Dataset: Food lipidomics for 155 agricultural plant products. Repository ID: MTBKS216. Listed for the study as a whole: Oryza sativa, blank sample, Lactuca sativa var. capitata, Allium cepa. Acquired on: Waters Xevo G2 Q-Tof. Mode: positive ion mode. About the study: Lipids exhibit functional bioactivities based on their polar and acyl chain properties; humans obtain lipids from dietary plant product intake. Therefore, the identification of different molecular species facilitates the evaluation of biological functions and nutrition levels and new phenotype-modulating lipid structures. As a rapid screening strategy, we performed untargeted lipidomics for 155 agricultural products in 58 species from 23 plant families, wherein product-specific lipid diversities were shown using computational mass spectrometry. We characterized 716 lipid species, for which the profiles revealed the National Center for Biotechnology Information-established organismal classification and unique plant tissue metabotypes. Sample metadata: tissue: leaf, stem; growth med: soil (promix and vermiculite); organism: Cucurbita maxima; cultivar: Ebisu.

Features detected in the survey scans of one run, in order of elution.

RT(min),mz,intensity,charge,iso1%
0.43,334.051,4.7e2,-,-
0.44,181.123,1.7e3,-,-
0.44,185.110,4.9e2,-,-
0.44,149.029,3.4e2,-,-
0.45,283.153,9.4e2,-,-
0.45,147.932,6.4e2,-,-
0.45,213.102,6.4e2,-,-
0.45,225.134,4.7e2,-,-
0.45,577.352,4.0e2,-,-
0.45,155.978,4.0e2,-,-
0.46,283.181,8.3e2,-,-
0.46,177.053,3.4e2,-,-
0.47,170.134,6.9e2,-,-
0.47,198.095,3.1e2,-,-
0.47,200.185,5.2e2,-,-
0.47,284.161,3.7e2,-,-
0.48,199.133,1.2e3,-,-
0.48,213.105,5.4e2,-,-
0.48,188.960,9.8e2,-,-
0.48,149.932,6.6e2,-,-
0.48,155.974,5.0e2,-,-
0.48,251.156,4.2e2,-,-
0.49,185.109,5.3e2,-,-
0.50,184.099,4.6e2,-,-
0.50,576.334,4.3e2,-,-
0.50,146.982,8.8e2,-,-
0.50,266.222,4.2e2,-,-
0.50,216.161,4.0e2,-,-
0.50,255.157,7.7e2,-,-
0.50,147.932,7.0e2,-,-
0.50,535.205,4.4e2,-,-
0.50,149.021,3.1e2,-,-
0.51,190.959,8.0e2,-,-
0.51,171.147,3.3e2,-,-
0.52,283.187,5.1e2,-,-
0.52,364.079,9.0e2,-,-
0.53,144.984,1.0e3,-,-
0.53,321.051,4.4e2,-,-
0.53,264.200,3.2e2,-,-
0.53,362.082,1.0e3,-,-
0.54,190.962,6.0e2,-,-
0.55,535.215,4.5e2,-,-
0.55,149.931,6.5e2,-,-
0.55,283.176,4.7e2,-,-
0.55,103.955,3.3e2,-,-
0.57,144.980,4.0e2,-,-
0.57,391.288,3.4e2,-,-
0.58,249.205,1.3e3,-,-
0.58,170.129,7.0e2,-,-
0.58,193.122,4.3e2,-,-
0.59,197.002,9.2e2,-,-
0.60,118.089,3.7e2,-,-
0.63,184.100,1.5e3,-,-
0.63,283.182,4.5e2,-,-
0.64,155.974,5.0e2,-,-
0.65,182.986,6.5e2,-,-
0.65,171.141,3.3e2,-,-
0.66,149.935,6.0e2,-,-
0.67,181.124,6.4e2,-,-
0.67,171.152,3.5e2,-,-
0.67,269.159,3.1e2,-,-
0.71,213.144,9.9e2,-,-
0.71,167.992,1.2e3,-,-
0.71,288.288,8.6e2,-,-
0.71,295.189,4.9e2,-,-
0.71,334.296,4.5e2,-,-
0.71,335.959,3.0e2,-,-
0.72,219.163,4.2e2,-,-
0.72,170.134,3.6e2,-,-
0.72,144.983,9.6e2,-,-
0.72,147.932,6.7e2,-,-
0.72,172.172,6.2e2,-,-
0.72,190.957,5.6e2,-,-
0.73,170.128,6.9e2,-,-
0.73,288.280,3.6e2,-,-
0.73,155.973,5.1e2,-,-
0.73,285.184,3.6e2,-,-
0.73,197.001,9.8e2,-,-
0.73,149.931,8.6e2,-,-
0.73,146.983,4.3e2,-,-
0.73,207.156,3.7e2,-,-
0.74,343.296,8.5e2,-,-
0.75,294.253,1.5e3,1,19
0.75,228.069,1.1e3,-,-
0.75,219.154,5.2e2,-,-
0.75,172.169,5.2e2,-,-
0.75,334.292,4.0e2,-,-
0.75,229.062,3.6e2,-,-
0.75,185.101,3.5e2,-,-
0.76,167.995,1.6e3,-,-
0.76,171.149,4.8e2,-,-
0.76,344.301,3.3e2,-,-
0.78,155.979,5.1e2,-,-
0.79,202.122,1.5e3,-,-
0.79,184.098,5.5e2,-,-
0.80,257.166,9.6e2,-,-
0.80,188.962,4.9e2,-,-
0.82,219.158,4.6e2,-,-
0.82,244.264,3.9e2,-,-
0.83,211.125,4.5e2,-,-
0.84,184.103,4.5e2,-,-
0.84,230.248,3.6e2,-,-
0.85,229.179,9.5e2,-,-
0.85,308.227,3.5e2,-,-
0.88,325.237,7.0e2,-,-
0.88,170.129,5.7e2,-,-
0.90,188.960,8.6e2,-,-
0.90,147.930,7.5e2,-,-
0.90,221.173,5.9e2,-,-
0.90,181.122,1.6e3,1,12
0.90,220.169,8.1e2,-,-
0.90,269.170,3.6e2,-,-
0.90,153.128,3.2e2,-,-
0.91,288.291,8.6e2,-,-
0.91,299.178,6.1e2,-,-
0.91,228.169,6.0e2,-,-
0.91,311.169,3.3e2,-,-
0.91,182.984,6.2e2,-,-
0.91,453.323,3.9e2,-,-
0.91,209.192,3.4e2,-,-
0.92,452.316,1.1e3,-,-
0.92,149.022,3.8e2,-,-
0.92,220.175,3.4e2,-,-
0.93,454.302,3.7e2,-,-
0.93,129.103,3.9e2,-,-
0.93,171.148,3.3e2,-,-
0.93,275.200,3.2e2,-,-
0.94,293.228,1.3e3,-,-
0.94,249.198,3.7e2,-,-
0.95,325.246,3.2e2,-,-
0.96,294.210,1.3e3,-,-
0.96,293.215,4.9e2,-,-
0.97,452.322,1.0e3,-,-
0.97,197.005,6.9e2,-,-
0.98,268.193,3.7e2,-,-
0.98,210.191,3.1e2,-,-
0.98,221.118,1.7e3,-,-
0.99,149.029,3.3e2,-,-
0.99,281.169,3.0e2,-,-
0.99,453.341,4.7e2,-,-
1.00,147.933,9.7e2,-,-
1.00,277.184,8.7e2,-,-
1.00,277.179,8.4e2,-,-
1.00,373.225,4.0e2,-,-
1.00,146.985,6.4e2,-,-
1.02,155.974,3.8e2,-,-
1.02,197.006,7.0e2,-,-
1.03,170.130,6.7e2,-,-
1.03,146.980,5.5e2,-,-
1.03,203.109,3.7e2,-,-
1.04,294.207,1.7e3,-,-
1.04,190.960,7.2e2,-,-
1.04,196.998,5.3e2,-,-
1.04,283.182,3.2e2,-,-
1.05,188.956,6.6e2,-,-
1.05,297.192,3.9e2,-,-
1.05,170.137,4.0e2,-,-
1.06,182.987,6.0e2,-,-
1.06,267.180,4.4e2,-,-
1.07,129.108,3.4e2,-,-
1.07,149.024,3.0e2,-,-
1.08,599.420,5.6e2,-,-
1.09,118.088,4.2e2,-,-
1.09,375.241,1.3e3,-,-
1.10,307.219,3.1e2,-,-
1.10,599.398,9.5e2,-,-
1.10,146.982,5.6e2,-,-
1.10,600.412,5.2e2,-,-
1.10,199.171,3.7e2,-,-
1.10,141.960,3.6e2,-,-
1.11,373.244,4.8e2,-,-
1.12,374.243,7.8e2,-,-
1.12,190.958,8.5e2,-,-
1.12,147.935,6.8e2,-,-
1.12,155.974,4.2e2,-,-
1.12,391.282,3.2e2,-,-
1.13,599.406,1.2e3,-,-
1.14,269.202,1.6e3,1,22
1.14,600.391,4.3e2,-,-
1.14,318.145,3.9e2,-,-
1.14,375.248,1.1e3,-,-
1.14,454.299,3.1e2,-,-
1.15,244.230,5.2e2,-,-
1.15,196.999,5.0e2,-,-
1.15,268.194,3.9e2,-,-
1.15,391.272,4.2e2,-,-
1.16,190.962,7.2e2,-,-
1.16,277.215,6.6e2,-,-
1.16,269.199,1.2e3,-,-
1.16,318.241,1.1e3,-,-
1.17,171.152,4.4e2,-,-
1.17,600.411,4.4e2,-,-
1.17,391.279,5.9e2,-,-
1.17,284.224,5.4e2,-,-
1.18,284.219,6.1e2,-,-
1.18,275.199,5.6e2,-,-
1.18,316.323,4.7e2,-,-
1.18,376.249,4.4e2,-,-
1.19,297.190,6.8e2,-,-
1.19,423.298,3.2e2,-,-
